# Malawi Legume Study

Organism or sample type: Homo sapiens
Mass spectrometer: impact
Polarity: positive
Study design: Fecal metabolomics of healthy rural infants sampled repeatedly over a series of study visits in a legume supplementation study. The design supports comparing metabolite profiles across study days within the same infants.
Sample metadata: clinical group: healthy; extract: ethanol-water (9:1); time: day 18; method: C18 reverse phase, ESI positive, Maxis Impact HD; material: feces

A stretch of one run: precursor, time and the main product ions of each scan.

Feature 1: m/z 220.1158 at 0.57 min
#1 90.057/28
#2 98.025/10
#3 100.043/5
#4 122.059/56
#5 130.047/4
#6 136.009/4
#7 159.065/4
#8 173.131/4
#9 174.126/5
#10 175.087/10
#11 184.098/9
#12 190.952/4
#13 202.108/14
#14 220.116/100

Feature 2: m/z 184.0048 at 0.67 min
#1 84.959/13
#2 97.966/9
#3 107.048/11
#4 113.964/10
#5 115.983/16
#6 120.042/9
#7 129.997/8
#8 130.042/15
#9 140.178/7
#10 141.959/16
#11 155.975/11
#12 159.970/38
#13 179.956/7
#14 184.006/100

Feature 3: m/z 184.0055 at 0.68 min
#1 97.970/23
#2 116.970/7
#3 122.008/6
#4 124.087/6
#5 127.075/8
#6 130.041/30
#7 131.044/11
#8 131.972/12
#9 141.955/18
#10 159.966/35
#11 161.940/6
#12 177.978/18
#13 179.956/12
#14 184.005/100

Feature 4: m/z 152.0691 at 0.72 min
#1 99.005/5
#2 110.063/19
#3 125.000/5
#4 128.022/7
#5 134.943/5
#6 137.028/8
#7 139.042/5
#8 148.030/7
#9 152.070/100

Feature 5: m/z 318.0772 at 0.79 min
#1 153.012/9
#2 170.027/11
#3 172.035/20
#4 189.963/9
#5 218.015/16
#6 252.933/8
#7 254.034/21
#8 272.046/100
#9 277.066/11
#10 290.059/50
#11 293.016/17
#12 295.059/48
#13 311.038/30
#14 313.076/14

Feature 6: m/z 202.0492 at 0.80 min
#1 102.940/3
#2 119.973/19
#3 122.045/4
#4 122.095/100
#5 123.089/4
#6 140.104/11
#7 156.114/6
#8 163.119/7
#9 165.131/3
#10 173.117/4
#11 186.076/4
#12 202.046/27

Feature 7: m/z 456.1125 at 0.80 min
#1 135.939/39
#2 153.949/39
#3 170.973/41
#4 171.957/32
#5 188.986/57
#6 189.968/77
#7 207.974/16
#8 250.928/26
#9 268.939/73
#10 272.042/18
#11 351.013/33
#12 433.098/100
#13 435.101/24
#14 451.117/22

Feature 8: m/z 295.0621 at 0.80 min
#1 107.087/8
#2 135.936/16
#3 153.088/8
#4 153.953/10
#5 171.956/20
#6 189.961/8
#7 207.981/12
#8 231.137/9
#9 254.036/14
#10 270.026/8
#11 272.046/100
#12 275.987/9
#13 290.056/59
#14 295.062/41

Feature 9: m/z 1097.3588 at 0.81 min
#1 197.095/5
#2 202.049/100
#3 203.053/9
#4 204.045/6
#5 220.061/23
#6 381.110/89
#7 382.115/15
#8 383.110/9
#9 560.174/76
#10 561.176/17
#11 562.172/11
#12 739.236/20
#13 740.243/7
#14 741.238/5

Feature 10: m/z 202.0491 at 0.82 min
#1 84.048/3
#2 111.081/3
#3 119.971/8
#4 121.832/6
#5 122.095/100
#6 123.094/4
#7 137.982/3
#8 140.105/24
#9 141.108/5
#10 145.973/3
#11 159.925/3
#12 183.133/3
#13 198.773/4
#14 202.050/38

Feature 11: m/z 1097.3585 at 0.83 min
#1 197.094/6
#2 202.049/100
#3 203.052/7
#4 220.059/21
#5 381.111/94
#6 382.114/14
#7 383.109/10
#8 560.174/78
#9 561.178/16
#10 562.173/11
#11 646.698/5
#12 739.236/18
#13 740.236/7
#14 741.236/5

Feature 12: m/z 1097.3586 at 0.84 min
#1 202.049/81
#2 203.052/6
#3 204.048/4
#4 220.059/14
#5 381.111/86
#6 382.115/12
#7 383.108/8
#8 560.174/100
#9 561.176/22
#10 562.172/15
#11 646.700/4
#12 739.238/27
#13 740.241/9
#14 741.231/7

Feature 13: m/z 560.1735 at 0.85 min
#1 83.088/10
#2 119.972/7
#3 122.093/27
#4 197.089/4
#5 202.049/100
#6 203.051/9
#7 204.046/4
#8 220.059/32
#9 221.061/5
#10 346.070/5
#11 381.109/29
#12 382.114/6
#13 433.097/4
#14 512.070/4

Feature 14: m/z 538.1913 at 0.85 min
#1 83.087/100
#2 84.092/5
#3 179.084/1
#4 180.067/43
#5 181.076/3
#6 182.064/2
#7 198.076/11
#8 277.047/5
#9 278.046/1
#10 358.956/1
#11 359.129/53
#12 360.134/10
#13 361.126/10
#14 362.128/1

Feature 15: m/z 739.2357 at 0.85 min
#1 83.089/14
#2 122.094/18
#3 202.049/100
#4 203.051/5
#5 220.059/26
#6 351.017/6
#7 381.111/97
#8 382.111/18
#9 383.111/8
#10 387.107/7
#11 468.137/8
#12 477.129/5
#13 512.072/6
#14 560.173/15

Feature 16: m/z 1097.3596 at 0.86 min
#1 202.050/77
#2 203.052/5
#3 204.045/4
#4 220.060/18
#5 381.111/87
#6 382.114/13
#7 383.109/8
#8 560.174/100
#9 561.176/20
#10 562.170/16
#11 646.700/4
#12 739.237/27
#13 740.244/9
#14 741.234/5

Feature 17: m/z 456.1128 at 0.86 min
#1 83.090/23
#2 135.939/52
#3 153.947/25
#4 170.975/100
#5 171.957/51
#6 188.986/59
#7 189.969/70
#8 206.992/33
#9 268.939/70
#10 284.914/42
#11 351.020/67
#12 366.986/22
#13 433.099/99
#14 456.118/22

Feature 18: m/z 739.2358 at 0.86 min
#1 83.087/12
#2 122.094/23
#3 202.050/100
#4 203.053/8
#5 204.049/4
#6 220.060/27
#7 221.064/7
#8 351.020/6
#9 381.111/73
#10 382.116/14
#11 468.133/10
#12 512.072/8
#13 560.171/8
#14 562.170/4

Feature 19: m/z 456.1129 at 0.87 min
#1 135.937/22
#2 153.948/13
#3 170.974/39
#4 171.956/13
#5 186.943/14
#6 188.986/51
#7 189.972/16
#8 204.956/11
#9 250.931/22
#10 268.943/27
#11 272.047/12
#12 351.021/24
#13 433.097/100
#14 434.104/21

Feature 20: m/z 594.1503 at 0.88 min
#1 83.089/13
#2 100.115/31
#3 153.947/19
#4 170.975/26
#5 188.982/29
#6 189.967/16
#7 250.928/18
#8 268.938/40
#9 333.015/15
#10 350.027/16
#11 351.017/30
#12 433.094/18
#13 435.093/11
#14 594.150/100

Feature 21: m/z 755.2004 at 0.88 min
#1 100.112/17
#2 170.973/18
#3 250.929/19
#4 268.941/33
#5 270.932/11
#6 333.009/12
#7 350.033/14
#8 351.021/44
#9 433.097/34
#10 512.063/11
#11 576.153/12
#12 594.149/100
#13 595.148/21
#14 596.149/22

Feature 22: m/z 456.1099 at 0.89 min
#1 135.937/48
#2 152.966/37
#3 153.948/42
#4 170.976/51
#5 171.960/26
#6 186.946/35
#7 188.984/58
#8 189.970/35
#9 190.975/15
#10 206.993/19
#11 268.941/74
#12 284.911/18
#13 351.018/36
#14 433.099/100

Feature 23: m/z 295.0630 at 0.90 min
#1 83.090/11
#2 84.083/8
#3 113.962/8
#4 189.970/8
#5 236.023/38
#6 245.100/6
#7 254.035/30
#8 268.933/8
#9 272.046/86
#10 277.039/10
#11 278.125/7
#12 290.058/89
#13 291.061/11
#14 295.063/100

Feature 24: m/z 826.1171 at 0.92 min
#1 146.062/9
#2 188.070/27
#3 205.095/31
#4 245.941/7
#5 269.937/5
#6 289.943/7
#7 413.989/5
#8 512.080/8
#9 540.009/7
#10 557.161/9
#11 557.656/5
#12 622.025/100
#13 623.027/20
#14 644.007/5

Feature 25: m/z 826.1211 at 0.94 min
#1 123.060/4
#2 188.069/35
#3 205.093/32
#4 206.096/4
#5 246.911/3
#6 393.966/4
#7 540.007/9
#8 557.160/5
#9 600.102/3
#10 621.964/9
#11 622.028/100
#12 623.039/24
#13 624.036/4
#14 644.014/8

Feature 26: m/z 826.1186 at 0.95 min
#1 188.071/18
#2 189.071/8
#3 205.094/27
#4 206.101/6
#5 229.926/3
#6 254.922/4
#7 319.961/3
#8 331.952/4
#9 393.912/3
#10 540.010/4
#11 558.031/4
#12 621.969/5
#13 622.031/100
#14 623.032/10

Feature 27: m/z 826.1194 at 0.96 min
#1 146.060/5
#2 159.088/3
#3 170.061/3
#4 188.069/30
#5 189.072/4
#6 203.052/4
#7 205.094/25
#8 540.004/4
#9 558.016/5
#10 559.019/3
#11 622.030/100
#12 622.097/4
#13 623.035/18
#14 652.051/3

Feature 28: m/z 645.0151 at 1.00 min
#1 292.065/52
#2 335.935/46
#3 366.047/58
#4 432.460/62
#5 443.744/48
#6 452.013/58
#7 461.865/48
#8 478.069/78
#9 519.677/58
#10 534.458/74
#11 551.230/54
#12 565.939/60
#13 634.845/68
#14 645.008/100

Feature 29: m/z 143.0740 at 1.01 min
#1 84.963/79
#2 97.969/39
#3 113.965/42
#4 115.050/16
#5 115.980/18
#6 116.004/17
#7 118.945/13
#8 119.018/20
#9 128.048/11
#10 131.975/14
#11 143.070/100

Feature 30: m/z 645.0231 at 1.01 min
#1 309.028/55
#2 381.130/47
#3 388.443/78
#4 400.169/100
#5 426.060/84
#6 452.934/51
#7 467.525/76
#8 470.899/49
#9 493.902/49
#10 541.141/73
#11 555.275/55
#12 562.896/82
#13 576.988/63
#14 599.563/47

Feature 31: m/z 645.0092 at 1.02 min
#1 298.932/59
#2 327.014/53
#3 385.465/49
#4 414.023/61
#5 454.326/54
#6 485.492/47
#7 489.975/47
#8 494.732/58
#9 497.312/58
#10 525.341/80
#11 542.979/47
#12 546.364/59
#13 558.075/56
#14 645.018/100

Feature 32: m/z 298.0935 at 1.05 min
#1 95.087/6
#2 107.092/7
#3 117.931/6
#4 136.061/100
#5 137.061/12
#6 138.057/6
#7 153.127/6
#8 173.029/8
#9 232.919/7
#10 251.052/6
#11 252.092/12
#12 254.039/6
#13 272.045/17
#14 298.093/23

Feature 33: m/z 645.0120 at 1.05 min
#1 195.104/46
#2 201.005/38
#3 235.079/48
#4 377.946/54
#5 411.036/41
#6 431.714/70
#7 439.420/43
#8 441.368/57
#9 455.911/43
#10 479.521/38
#11 481.241/100
#12 511.513/49
#13 533.102/41
#14 542.422/56

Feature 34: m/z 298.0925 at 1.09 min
#1 107.084/7
#2 136.062/100
#3 137.067/25
#4 145.028/10
#5 148.063/8
#6 176.940/6
#7 226.851/8
#8 239.084/8
#9 255.027/7
#10 255.967/7
#11 272.043/11
#12 274.894/7
#13 279.103/8
#14 292.049/7

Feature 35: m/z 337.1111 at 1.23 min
#1 120.976/52
#2 124.107/75
#3 152.064/39
#4 153.087/41
#5 194.881/59
#6 195.105/45
#7 221.074/39
#8 238.939/38
#9 267.892/43
#10 277.050/38
#11 294.242/70
#12 321.944/46
#13 321.992/50
#14 331.214/100

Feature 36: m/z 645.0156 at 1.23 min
#1 302.060/17
#2 313.902/16
#3 340.219/19
#4 360.996/22
#5 381.129/21
#6 410.906/28
#7 414.085/25
#8 444.362/16
#9 448.480/16
#10 481.516/19
#11 509.075/19
#12 509.820/17
#13 517.815/21
#14 645.020/100

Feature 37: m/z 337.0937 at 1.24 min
#1 164.004/100
#2 172.945/53
#3 184.921/84
#4 187.027/51
#5 220.876/56
#6 233.963/42
#7 244.048/62
#8 278.019/53
#9 283.164/47
#10 292.894/62
#11 305.931/64
#12 319.004/51
#13 324.385/60
#14 331.207/49

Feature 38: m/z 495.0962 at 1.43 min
#1 107.048/24
#2 165.026/12
#3 233.980/11
#4 245.031/35
#5 253.975/10
#6 254.158/14
#7 255.006/26
#8 308.976/12
#9 350.979/9
#10 360.987/9
#11 361.059/100
#12 362.072/15
#13 427.503/12
#14 431.986/13

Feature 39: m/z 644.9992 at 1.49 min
#1 163.058/46
#2 295.008/65
#3 382.020/52
#4 445.013/46
#5 457.953/50
#6 478.379/54
#7 481.972/54
#8 518.924/52
#9 528.479/54
#10 528.966/100
#11 532.031/67
#12 587.483/58
#13 597.710/46
#14 637.655/54

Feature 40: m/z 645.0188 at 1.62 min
#1 145.088/37
#2 308.146/53
#3 352.902/39
#4 397.438/39
#5 455.981/39
#6 470.461/47
#7 497.419/51
#8 499.949/44
#9 519.461/59
#10 522.367/41
#11 537.008/53
#12 551.842/41
#13 614.709/47
#14 645.018/100

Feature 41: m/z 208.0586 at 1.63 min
#1 109.973/2
#2 116.054/3
#3 134.061/4
#4 141.975/2
#5 144.045/6
#6 162.020/2
#7 162.054/100
#8 163.057/9
#9 164.064/2
#10 180.973/2
#11 190.049/32
#12 191.026/2
#13 191.098/2
#14 208.060/23

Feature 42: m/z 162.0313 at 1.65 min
#1 83.015/25
#2 102.972/29
#3 116.051/40
#4 117.986/27
#5 119.050/31
#6 131.025/53
#7 134.057/32
#8 134.994/30
#9 144.044/100

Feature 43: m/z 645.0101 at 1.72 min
#1 245.941/89
#2 266.100/74
#3 285.085/74
#4 363.401/66
#5 377.899/63
#6 378.902/66
#7 382.993/66
#8 395.921/63
#9 447.875/76
#10 507.598/100
#11 508.761/66
#12 525.592/74
#13 562.596/87
#14 564.971/92

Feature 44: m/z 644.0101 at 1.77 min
#1 285.857/7
#2 288.046/6
#3 399.921/6
#4 413.438/9
#5 465.449/8
#6 467.137/12
#7 483.124/8
#8 483.271/7
#9 532.166/8
#10 547.375/9
#11 580.065/8
#12 593.315/7
#13 598.573/7
#14 644.009/100

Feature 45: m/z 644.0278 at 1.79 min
#1 245.933/41
#2 312.998/51
#3 329.015/47
#4 351.779/41
#5 363.081/41
#6 375.713/44
#7 390.851/97
#8 447.184/56
#9 522.004/47
#10 572.987/56
#11 582.218/58
#12 621.658/47
#13 638.142/53
#14 641.010/100

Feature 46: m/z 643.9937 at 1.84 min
#1 138.045/70
#2 164.967/77
#3 227.063/65
#4 228.908/75
#5 379.412/87
#6 384.390/85
#7 406.451/70
#8 435.985/70
#9 478.933/87
#10 485.483/82
#11 563.377/77
#12 578.028/82
#13 579.146/100
#14 626.201/82

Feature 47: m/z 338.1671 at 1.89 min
#1 86.098/51
#2 107.051/100
#3 130.075/57
#4 131.065/60
#5 140.066/64
#6 145.077/60
#7 157.062/55
#8 169.102/68
#9 173.089/53
#10 200.131/85
#11 210.939/53
#12 232.134/64
#13 247.143/55
#14 314.209/53

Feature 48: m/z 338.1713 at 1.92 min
#1 107.048/81
#2 166.092/57
#3 173.093/80
#4 185.936/61
#5 205.001/44
#6 215.979/50
#7 220.077/59
#8 232.132/100
#9 232.888/67
#10 235.079/59
#11 307.092/57
#12 321.200/48
#13 326.901/50
#14 331.212/89

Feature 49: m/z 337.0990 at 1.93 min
#1 120.082/5
#2 135.069/5
#3 137.024/5
#4 155.090/6
#5 162.095/7
#6 169.095/6
#7 177.013/6
#8 234.120/8
#9 240.993/6
#10 266.161/6
#11 275.053/6
#12 324.943/6
#13 335.267/6
#14 337.103/100

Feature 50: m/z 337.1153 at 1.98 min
#1 107.050/55
#2 130.065/100
#3 157.015/57
#4 161.070/74
#5 191.863/69
#6 192.066/57
#7 215.924/69
#8 251.058/57
#9 281.992/57
#10 286.887/62
#11 299.033/64
#12 318.901/64
#13 331.209/93
#14 332.218/69

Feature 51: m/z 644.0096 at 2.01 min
#1 142.036/8
#2 163.077/8
#3 208.980/10
#4 220.024/7
#5 355.370/8
#6 418.911/8
#7 448.122/7
#8 475.135/8
#9 487.307/8
#10 499.710/8
#11 511.000/8
#12 517.962/7
#13 640.991/20
#14 644.009/100

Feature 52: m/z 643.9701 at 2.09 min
#1 326.926/86
#2 331.191/76
#3 346.928/68
#4 391.381/100
#5 399.187/68
#6 457.940/84
#7 522.940/84
#8 524.103/100
#9 536.210/76
#10 556.957/68
#11 562.942/68
#12 577.932/89
#13 601.822/73
#14 619.519/84

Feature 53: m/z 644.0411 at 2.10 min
#1 145.040/36
#2 308.873/42
#3 334.935/36
#4 339.878/49
#5 349.125/48
#6 360.369/44
#7 434.434/41
#8 482.957/45
#9 498.956/38
#10 504.154/49
#11 575.451/44
#12 601.784/44
#13 609.388/40
#14 641.016/100

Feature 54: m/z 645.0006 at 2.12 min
#1 290.926/85
#2 430.869/68
#3 445.190/85
#4 468.978/78
#5 490.722/73
#6 501.252/85
#7 503.551/85
#8 509.409/71
#9 524.872/95
#10 565.048/88
#11 569.439/71
#12 625.222/71
#13 630.028/95
#14 641.503/100

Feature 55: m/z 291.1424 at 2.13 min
#1 123.064/11
#2 140.064/5
#3 230.063/6
#4 230.109/10
#5 233.103/8
#6 246.107/7
#7 247.125/5
#8 249.103/7
#9 257.113/7
#10 258.110/6
#11 261.026/6
#12 261.096/9
#13 275.114/6
#14 291.145/100

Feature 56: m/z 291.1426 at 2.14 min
#1 123.067/6
#2 124.066/3
#3 201.118/8
#4 229.117/3
#5 230.115/4
#6 231.116/5
#7 245.099/7
#8 247.123/3
#9 248.015/3
#10 261.098/14
#11 264.012/3
#12 275.112/8
#13 276.125/4
#14 291.144/100

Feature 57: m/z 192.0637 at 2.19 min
#1 77.007/5
#2 128.051/29
#3 129.049/5
#4 132.046/5
#5 139.977/5
#6 146.060/100
#7 147.060/10
#8 150.936/5
#9 158.987/5
#10 172.947/4
#11 174.054/33
#12 174.156/4
#13 175.047/4
#14 192.061/15

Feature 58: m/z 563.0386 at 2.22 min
#1 156.009/18
#2 271.035/6
#3 272.034/9
#4 291.146/5
#5 293.010/100
#6 294.017/8
#7 295.007/7
#8 311.029/6
#9 337.113/5
#10 344.676/15
#11 438.344/5
#12 472.068/5
#13 560.147/7
#14 561.299/5

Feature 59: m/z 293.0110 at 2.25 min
#1 123.042/9
#2 147.065/6
#3 169.928/6
#4 199.944/5
#5 210.992/4
#6 230.111/4
#7 241.042/4
#8 246.922/6
#9 269.029/5
#10 271.032/6
#11 284.750/5
#12 291.084/5
#13 291.140/11
#14 293.012/100

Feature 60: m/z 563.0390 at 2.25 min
#1 204.919/4
#2 231.994/5
#3 291.150/5
#4 293.013/100
#5 294.016/19
#6 295.014/11
#7 311.025/13
#8 362.995/4
#9 403.026/4
#10 411.393/4
#11 468.922/6
#12 489.001/4
#13 495.951/4
#14 561.292/4
